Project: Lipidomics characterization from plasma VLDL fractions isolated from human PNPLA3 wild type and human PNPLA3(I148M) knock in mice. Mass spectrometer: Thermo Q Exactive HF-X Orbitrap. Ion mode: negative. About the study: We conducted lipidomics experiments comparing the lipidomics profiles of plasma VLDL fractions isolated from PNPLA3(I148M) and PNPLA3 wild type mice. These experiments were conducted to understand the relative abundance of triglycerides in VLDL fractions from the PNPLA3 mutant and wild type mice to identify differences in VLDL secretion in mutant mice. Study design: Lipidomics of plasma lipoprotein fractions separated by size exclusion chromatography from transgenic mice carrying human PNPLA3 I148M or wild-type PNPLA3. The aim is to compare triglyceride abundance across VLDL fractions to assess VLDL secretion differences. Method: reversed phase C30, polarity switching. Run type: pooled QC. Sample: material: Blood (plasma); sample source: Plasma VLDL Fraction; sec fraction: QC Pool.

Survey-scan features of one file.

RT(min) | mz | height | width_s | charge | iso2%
15.41 | 224.8908 | 1.2e5 | 16 | - | -
15.41 | 224.0274 | 9.1e4 | 6 | - | -
15.42 | 259.9358 | 6.4e4 | 23 | - | -
15.44 | 772.9582 | 7.0e4 | 11 | - | -
15.47 | 616.8707 | 6.5e4 | 12 | - | -
15.50 | 386.1299 | 6.4e4 | 12 | - | -
15.52 | 278.1110 | 8.1e4 | 15 | - | -
15.52 | 228.9052 | 7.9e4 | 12 | - | -
15.53 | 369.1029 | 9.7e4 | 15 | - | -
15.53 | 362.9414 | 7.6e4 | 56 | - | -
15.55 | 225.8968 | 6.5e4 | 5 | - | -
15.56 | 582.9088 | 7.3e4 | 5 | - | -
15.57 | 840.6125 | 9.7e4 | 7 | - | -
15.57 | 507.2075 | 7.1e4 | 5 | - | -
15.59 | 443.1514 | 7.8e4 | 7 | - | -
15.59 | 414.1248 | 6.9e4 | 9 | - | -
15.61 | 622.8614 | 1.8e5 | 47 | - | -
15.61 | 337.9063 | 7.0e4 | 23 | - | -
15.62 | 248.9448 | 2.5e5 | 9 | - | -
15.62 | 500.9063 | 7.3e4 | 24 | - | -
15.62 | 642.8072 | 6.6e4 | 12 | - | -
15.62 | 301.1153 | 6.2e4 | 6 | - | -
15.64 | 224.8923 | 1.3e5 | 30 | - | -
15.64 | 357.1528 | 6.5e4 | 11 | - | -
15.65 | 495.4790 | 6.4e4 | 19 | - | -
15.66 | 230.0412 | 9.0e4 | 78 | - | -
15.68 | 296.9819 | 2.0e5 | 31 | - | -
15.68 | 920.9507 | 7.2e4 | 11 | - | -
15.68 | 365.8844 | 6.9e4 | 6 | - | -
15.71 | 352.8540 | 2.0e5 | 13 | - | -
15.71 | 560.8763 | 1.5e5 | 5 | - | -
15.71 | 317.9656 | 7.6e4 | 5 | - | -
15.71 | 209.9264 | 6.5e4 | 8 | - | -
15.73 | 248.9492 | 2.5e5 | 18 | - | -
15.73 | 224.8888 | 1.6e5 | 39 | - | -
15.73 | 290.1194 | 7.8e4 | 19 | - | -
15.74 | 249.0095 | 1.6e5 | 17 | - | -
15.74 | 507.2075 | 9.9e4 | 31 | - | -
15.74 | 616.8703 | 7.0e4 | 28 | - | -
15.76 | 231.1103 | 7.7e4 | 24 | - | -
15.76 | 690.9547 | 6.3e4 | 7 | - | -
15.77 | 356.9013 | 1.7e5 | 13 | - | -
15.77 | 726.5452 | 1.4e5 | 6 | - | -
15.77 | 455.1517 | 1.0e5 | 31 | - | -
15.77 | 731.6221 | 7.9e4 | 34 | - | -
15.77 | 413.0906 | 7.6e4 | 6 | - | -
15.79 | 806.5932 | 2.8e5 | 10 | - | -
15.79 | 357.1529 | 8.4e4 | 14 | - | -
15.79 | 458.8949 | 7.7e4 | 12 | - | -
15.79 | 313.0466 | 6.6e4 | 9 | - | -
15.79 | 386.1300 | 6.4e4 | 13 | - | -
15.80 | 247.7959 | 9.9e4 | 70 | - | -
15.80 | 239.9028 | 8.6e4 | 15 | - | -
15.80 | 230.0973 | 6.6e4 | 12 | - | -
15.82 | 212.9106 | 2.3e5 | 4 | - | -
15.82 | 248.8275 | 9.9e4 | 26 | - | -
15.82 | 443.1511 | 9.8e4 | 46 | - | -
15.82 | 249.0142 | 8.6e4 | 10 | - | -
15.82 | 287.0695 | 8.0e4 | 20 | - | -
15.82 | 535.9349 | 6.5e4 | 9 | - | -
15.83 | 803.6296 | 2.2e5 | 11 | 1 | -
15.83 | 735.5818 | 8.9e4 | 29 | - | -
15.85 | 838.9482 | 1.1e5 | 64 | - | -
15.85 | 372.1271 | 9.3e4 | 53 | - | -
15.86 | 685.5895 | 1.2e5 | 11 | - | -
15.86 | 807.5964 | 1.2e5 | 11 | - | -
15.86 | 624.8595 | 8.5e4 | 47 | - | -
15.86 | 355.0871 | 8.2e4 | 66 | - | -
15.87 | 576.8824 | 7.7e4 | 4 | - | -
15.89 | 840.9449 | 7.2e4 | 9 | - | -
15.89 | 358.0871 | 6.8e4 | 18 | - | -
15.90 | 346.9974 | 7.5e4 | 52 | - | -
15.92 | 900.5956 | 9.9e4 | 10 | - | -
15.92 | 253.0892 | 8.6e4 | 11 | - | -
15.92 | 209.1542 | 6.8e4 | 48 | - | -
15.94 | 610.8430 | 9.3e4 | 18 | - | -
15.94 | 414.1246 | 8.0e4 | 13 | - | -
15.94 | 634.8812 | 6.5e4 | 13 | - | -
15.94 | 835.6180 | 6.2e4 | 7 | - | -
15.95 | 413.0907 | 7.2e4 | 18 | - | -
15.95 | 455.4112 | 6.7e4 | 10 | - | -
15.95 | 427.9712 | 6.6e4 | 13 | - | -
15.96 | 590.8973 | 6.9e4 | 23 | - | -
15.98 | 538.9264 | 1.2e5 | 37 | - | -
15.98 | 243.0604 | 1.1e5 | 47 | - | -
15.98 | 582.8818 | 8.2e4 | 47 | - | -
15.98 | 652.8287 | 8.2e4 | 59 | - | -
15.98 | 237.0756 | 7.8e4 | 19 | - | -
15.98 | 301.1151 | 7.1e4 | 21 | - | -
15.98 | 428.1017 | 6.7e4 | 9 | - | -
15.99 | 232.9320 | 1.0e5 | 5 | - | -
15.99 | 472.9355 | 6.3e4 | 7 | - | -
16.01 | 729.5628 | 9.0e4 | 5 | - | -
16.01 | 550.9450 | 7.6e4 | 13 | - | -
16.01 | 466.9451 | 7.4e4 | 5 | - | -
16.01 | 393.9433 | 7.2e4 | 12 | - | -
16.03 | 582.9089 | 8.2e4 | 43 | - | -
16.03 | 325.9561 | 6.4e4 | 12 | - | -
16.04 | 285.9092 | 8.4e4 | 11 | - | -
16.04 | 399.9601 | 8.2e4 | 13 | - | -
